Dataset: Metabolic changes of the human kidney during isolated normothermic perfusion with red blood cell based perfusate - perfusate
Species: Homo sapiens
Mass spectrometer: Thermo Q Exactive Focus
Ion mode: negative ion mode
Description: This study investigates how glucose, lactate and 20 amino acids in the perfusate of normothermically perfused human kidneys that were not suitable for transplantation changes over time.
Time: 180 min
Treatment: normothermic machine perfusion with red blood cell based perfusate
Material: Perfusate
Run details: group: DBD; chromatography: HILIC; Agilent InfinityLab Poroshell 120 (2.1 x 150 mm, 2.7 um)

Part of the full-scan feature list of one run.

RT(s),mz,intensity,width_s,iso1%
124,144.111,2.1e5,5,-
124,329.152,1.2e5,3,15
124,208.061,5.9e4,3,-
124,193.108,5.8e4,4,-
124,223.028,3.3e4,4,-
124,164.071,3.0e4,5,-
124,141.092,6.1e4,8,-
124,185.045,3.0e4,2,-
124,153.868,6.1e4,14,-
124,155.865,3.8e4,24,-
124,266.803,3.7e4,25,-
125,138.875,1.3e5,10,-
125,136.877,1.3e5,9,-
125,169.834,8.4e4,45,-
125,595.493,7.7e4,6,46
125,140.872,6.4e4,9,-
125,127.001,4.7e4,19,-
126,196.903,8.3e4,27,-
126,234.802,5.8e4,17,-
126,233.799,3.8e4,10,-
126,180.022,4.4e4,4,-
126,192.911,1.1e5,26,-
126,178.051,8.1e4,6,-
127,593.478,4.7e4,8,36
127,228.803,4.2e4,27,-
127,193.854,3.2e4,35,-
127,236.804,2.9e4,16,-
127,167.837,5.5e4,26,-
127,231.802,4.5e4,24,-
127,447.134,3.6e4,5,-
127,125.900,3.2e4,3,-
127,238.801,2.9e4,10,-
128,217.098,4.8e4,8,-
128,171.831,4.6e4,40,-
128,315.893,3.0e4,28,-
129,101.061,2.1e5,14,-
129,232.801,3.8e4,8,-
131,328.133,3.1e4,13,-
132,183.934,3.6e4,28,-
132,232.801,2.9e4,8,-
